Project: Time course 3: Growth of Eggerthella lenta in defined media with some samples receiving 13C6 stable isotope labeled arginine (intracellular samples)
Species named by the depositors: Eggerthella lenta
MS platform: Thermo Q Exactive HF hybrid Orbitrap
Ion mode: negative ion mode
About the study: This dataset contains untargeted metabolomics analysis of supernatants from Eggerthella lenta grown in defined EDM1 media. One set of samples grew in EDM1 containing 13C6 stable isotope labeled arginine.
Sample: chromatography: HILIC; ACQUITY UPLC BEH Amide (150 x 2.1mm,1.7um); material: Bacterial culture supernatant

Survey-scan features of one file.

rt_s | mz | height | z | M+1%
569 | 116.9210 | 2.2e5 | - | -
569 | 130.0510 | 1.3e5 | - | -
570 | 91.0037 | 2.6e6 | - | -
570 | 61.9883 | 1.1e6 | - | -
571 | 96.9697 | 3.5e5 | - | -
573 | 91.0038 | 2.0e6 | - | -
574 | 129.9758 | 1.9e5 | - | -
575 | 146.9660 | 1.5e6 | - | -
575 | 116.9286 | 1.3e6 | - | -
575 | 61.9883 | 1.1e6 | - | -
575 | 96.9697 | 3.3e5 | - | -
575 | 116.9210 | 2.5e5 | - | -
577 | 61.9883 | 1.1e6 | - | -
577 | 129.9758 | 1.8e5 | - | -
577 | 113.9263 | 1.1e5 | - | -
577 | 130.0510 | 1.4e5 | - | -
580 | 192.9289 | 2.4e5 | 1 | 3
580 | 90.9336 | 8.5e4 | - | -
581 | 146.9236 | 1.4e5 | - | -
582 | 226.9094 | 1.0e5 | - | -
584 | 61.9883 | 9.8e5 | - | -
584 | 99.9259 | 1.9e5 | - | -
584 | 113.9263 | 1.3e5 | - | -
585 | 91.0038 | 2.4e6 | - | -
585 | 116.9210 | 2.5e5 | - | -
591 | 91.0037 | 2.5e6 | - | -
591 | 144.9235 | 1.2e6 | - | -
591 | 130.0510 | 1.4e5 | - | -
592 | 111.0200 | 1.3e5 | - | -
592 | 102.0197 | 1.2e5 | 1 | 5
593 | 116.9210 | 2.7e5 | - | -
593 | 116.9286 | 1.3e6 | - | -
593 | 130.0510 | 1.3e5 | - | -
594 | 96.9697 | 2.7e5 | - | -
594 | 129.9758 | 1.8e5 | - | -
594 | 98.0248 | 8.4e4 | - | -
595 | 91.0038 | 2.5e6 | - | -
596 | 144.9235 | 1.3e6 | - | -
597 | 96.9602 | 1.0e6 | - | -
597 | 216.9096 | 1.1e5 | - | -
598 | 255.8224 | 8.4e4 | - | -
598 | 160.9356 | 8.1e4 | - | -
599 | 89.0245 | 1.9e5 | - | -
599 | 243.8995 | 1.6e5 | - | -
599 | 61.9883 | 1.0e6 | - | -
601 | 61.9883 | 1.1e6 | - | -
601 | 130.0510 | 1.3e5 | - | -
602 | 129.9758 | 1.2e5 | - | -
603 | 99.9259 | 2.1e5 | 1 | 4
604 | 91.0037 | 2.5e6 | - | -
604 | 144.9235 | 1.2e6 | - | -
604 | 116.9210 | 2.7e5 | - | -
604 | 130.0510 | 1.3e5 | - | -
608 | 61.9883 | 9.2e5 | - | -
608 | 158.9786 | 2.3e5 | - | -
609 | 99.9259 | 2.3e5 | - | -
611 | 61.9883 | 8.4e5 | - | -
611 | 129.9758 | 1.3e5 | - | -
616 | 89.0245 | 2.1e5 | - | -
616 | 129.9758 | 1.6e5 | - | -
617 | 91.0038 | 2.6e6 | - | -
617 | 130.0510 | 1.4e5 | - | -
620 | 61.9883 | 1.0e6 | - | -
620 | 99.9259 | 2.4e5 | - | -
623 | 91.0037 | 2.6e6 | - | -
623 | 89.0245 | 2.4e5 | - | -
623 | 163.8975 | 1.8e5 | - | -
623 | 130.0874 | 1.8e5 | - | -
623 | 174.9263 | 1.1e5 | - | -
623 | 132.8679 | 9.0e4 | - | -
624 | 173.9263 | 1.0e6 | 1 | 2
624 | 61.9883 | 9.1e5 | - | -
625 | 91.0038 | 2.1e6 | - | -
626 | 116.9210 | 1.8e5 | - | -
628 | 61.9883 | 8.3e5 | - | -
630 | 91.0038 | 2.6e6 | - | -
630 | 102.0197 | 1.3e5 | - | -
630 | 132.8679 | 1.2e5 | - | -
630 | 129.9364 | 1.2e5 | - | -
631 | 91.0037 | 2.3e6 | - | -
632 | 174.9561 | 1.9e6 | - | -
632 | 304.9144 | 1.2e5 | - | -
635 | 242.9437 | 1.1e5 | 1 | 7
636 | 320.8865 | 9.4e4 | - | -
637 | 91.0037 | 2.5e6 | - | -
638 | 99.9259 | 2.1e5 | - | -
638 | 96.9697 | 1.8e5 | - | -
638 | 130.0510 | 1.4e5 | - | -
639 | 61.9883 | 8.6e5 | - | -
644 | 61.9883 | 8.6e5 | - | -
644 | 129.9758 | 1.4e5 | - | -
649 | 129.9758 | 1.4e5 | - | -
650 | 91.0038 | 2.6e6 | - | -
650 | 89.0245 | 2.7e5 | - | -
650 | 130.0510 | 1.3e5 | - | -
651 | 61.9883 | 8.8e5 | - | -
653 | 132.8679 | 1.7e5 | - | -
655 | 91.0038 | 2.4e6 | - | -
655 | 100.9337 | 2.4e5 | - | -
656 | 130.0510 | 1.3e5 | - | -
